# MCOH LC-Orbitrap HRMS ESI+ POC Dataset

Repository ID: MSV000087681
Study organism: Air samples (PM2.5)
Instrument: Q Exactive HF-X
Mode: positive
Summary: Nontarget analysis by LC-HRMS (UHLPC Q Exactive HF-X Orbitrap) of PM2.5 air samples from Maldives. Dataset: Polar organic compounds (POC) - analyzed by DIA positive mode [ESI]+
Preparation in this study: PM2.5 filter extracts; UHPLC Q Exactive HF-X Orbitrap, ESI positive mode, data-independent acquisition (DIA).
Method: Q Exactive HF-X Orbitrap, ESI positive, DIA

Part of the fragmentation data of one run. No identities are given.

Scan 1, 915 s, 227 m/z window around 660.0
m/z (Th)|rel. int.
55.0546|28
57.0702|74
59.0495|27
67.0544|16
69.0701|20
71.0857|30
81.0774|22
83.0568|50
83.0932|25
87.0501|17
89.0659|25
91.0595|66
95.0900|23
100.1156|99
111.0442|13
128.0707|12
133.0861|13
147.1170|33
182.1542|47
209.1651|21
210.1492|32
337.0238|18
549.4883|44
550.4918|16
577.1652|23
581.2433|27
637.3060|100
638.3094|38

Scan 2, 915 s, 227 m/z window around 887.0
m/z (Th)|rel. int.
71.0857|100
73.0286|15
81.0774|26
83.0932|17
85.1081|27
86.1034|17
87.0502|87
89.0659|96
91.0596|73
95.0900|30
101.0622|20
103.0779|16
105.0349|17
109.1014|21
113.0599|14
115.0756|16
117.0912|17
121.1015|14
133.0862|24
149.0601|49
164.9210|14
167.9801|20
184.0738|16
227.1758|14
249.1578|19
776.5747|18
820.6010|14
882.6168|22

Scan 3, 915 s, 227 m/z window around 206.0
m/z (Th)|rel. int.
53.0390|9
55.0546|27
57.0702|16
59.0495|6
65.0388|11
67.0544|14
69.0701|11
71.0857|9
78.9992|17
79.0591|13
81.0773|15
83.0932|14
91.0595|19
93.0742|8
95.0536|18
95.0900|14
98.9877|13
100.1156|100
101.1179|7
105.0461|6
105.0713|10
107.0505|17
107.0869|7
109.1014|9
121.1014|6
149.0236|13
163.0392|7
181.0860|6

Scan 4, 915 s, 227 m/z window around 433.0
m/z (Th)|rel. int.
55.0546|100
57.0702|43
67.0545|31
69.0701|20
71.0857|28
79.0592|20
81.0774|30
82.0727|10
83.0568|10
83.0932|30
85.1081|12
89.0659|22
91.0596|57
93.0743|13
95.0900|27
97.1047|8
98.9877|26
100.0793|9
100.1156|61
105.0713|22
107.0869|9
109.1014|17
111.0443|13
123.1171|9
133.0861|23
171.1204|10
182.1543|13
210.1492|16

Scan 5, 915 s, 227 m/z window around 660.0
m/z (Th)|rel. int.
55.0546|30
57.0702|74
59.0495|27
67.0544|16
69.0701|20
71.0857|31
81.0774|21
83.0568|46
83.0932|26
87.0501|15
89.0659|21
91.0595|61
95.0900|22
100.1156|100
109.1014|11
111.0442|13
128.0708|11
147.1170|34
182.1543|48
209.1651|20
210.1492|33
337.0239|17
549.4885|42
550.4919|16
577.1653|17
581.2433|23
637.3060|95
638.3094|35

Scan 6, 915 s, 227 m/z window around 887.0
m/z (Th)|rel. int.
71.0857|100
73.0286|14
81.0774|24
83.0932|15
85.1081|23
86.1034|16
87.0502|91
89.0660|93
91.0596|79
95.0900|28
101.0623|19
103.0779|15
105.0350|16
109.1015|19
113.0599|13
115.0756|15
117.0913|18
121.1015|14
133.0862|22
149.0601|46
164.9211|13
167.9801|19
184.0738|16
249.1579|18
776.5750|17
838.5906|15
882.6166|45
883.6199|23

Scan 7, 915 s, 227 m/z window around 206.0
m/z (Th)|rel. int.
51.0233|6
53.0390|10
55.0546|28
57.0702|16
59.0495|6
65.0388|12
67.0544|15
69.0700|11
71.0857|9
78.9992|18
79.0591|13
81.0773|15
83.0931|15
85.1080|6
91.0595|18
93.0743|7
95.0536|18
95.0900|14
98.9877|14
100.1156|100
101.1179|7
105.0712|9
107.0505|16
107.0869|6
109.1014|10
121.1014|6
149.0235|12
163.0391|6

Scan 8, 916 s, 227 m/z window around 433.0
m/z (Th)|rel. int.
55.0546|100
57.0702|47
67.0544|33
69.0700|20
71.0857|29
79.0591|22
81.0773|29
82.0727|9
83.0568|11
83.0931|32
85.1081|14
89.0659|25
91.0596|56
93.0743|12
95.0536|9
95.0900|23
98.9877|25
100.1156|63
105.0712|21
109.1014|14
111.0442|12
121.1014|9
123.1170|10
133.0861|23
171.1203|11
177.1124|10
182.1543|12
210.1492|16

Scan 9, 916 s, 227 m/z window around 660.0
m/z (Th)|rel. int.
55.0546|29
57.0702|65
59.0495|26
67.0544|17
69.0701|22
71.0857|28
81.0774|21
83.0568|40
83.0931|30
87.0501|13
89.0659|20
91.0595|57
95.0900|22
100.1156|100
111.0442|13
128.0708|12
133.0861|12
147.1170|28
182.1542|48
209.1651|20
210.1492|30
337.0239|15
549.4883|46
550.4918|18
577.1653|22
581.2430|23
637.3060|90
638.3093|34

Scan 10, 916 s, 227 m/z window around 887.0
m/z (Th)|rel. int.
71.0857|100
73.0286|15
81.0774|21
83.0932|15
85.1081|19
86.1035|16
87.0502|91
89.0660|89
91.0596|84
95.0900|27
97.0683|12
101.0623|18
103.0779|14
105.0350|15
107.0870|12
109.1015|19
113.0600|13
115.0757|14
117.0913|17
121.1015|13
133.0862|20
149.0601|44
167.9801|17
184.0738|14
249.1579|15
838.5906|23
882.6165|55
883.6201|28

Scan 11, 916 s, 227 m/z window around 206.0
m/z (Th)|rel. int.
51.0234|6
53.0390|9
55.0546|29
57.0702|16
59.0495|7
65.0388|11
67.0545|14
69.0701|12
71.0857|9
77.0410|6
78.9993|16
79.0591|13
81.0774|15
83.0932|15
91.0596|18
93.0743|7
95.0536|18
95.0900|15
98.9877|14
100.1156|100
101.1179|6
105.0461|6
105.0713|9
107.0506|16
107.0870|6
109.1014|10
121.1014|6
149.0236|13

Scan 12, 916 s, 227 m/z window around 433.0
m/z (Th)|rel. int.
55.0546|100
57.0702|45
67.0545|30
69.0701|20
71.0857|31
79.0591|20
81.0774|34
82.0727|9
83.0568|10
83.0932|32
85.1081|13
89.0659|24
91.0596|57
93.0743|14
95.0536|8
95.0900|25
97.1046|8
98.9877|25
100.1156|67
105.0712|23
109.1014|15
111.0442|13
123.1171|9
133.0861|23
171.1203|11
177.1124|9
182.1543|13
210.1492|17
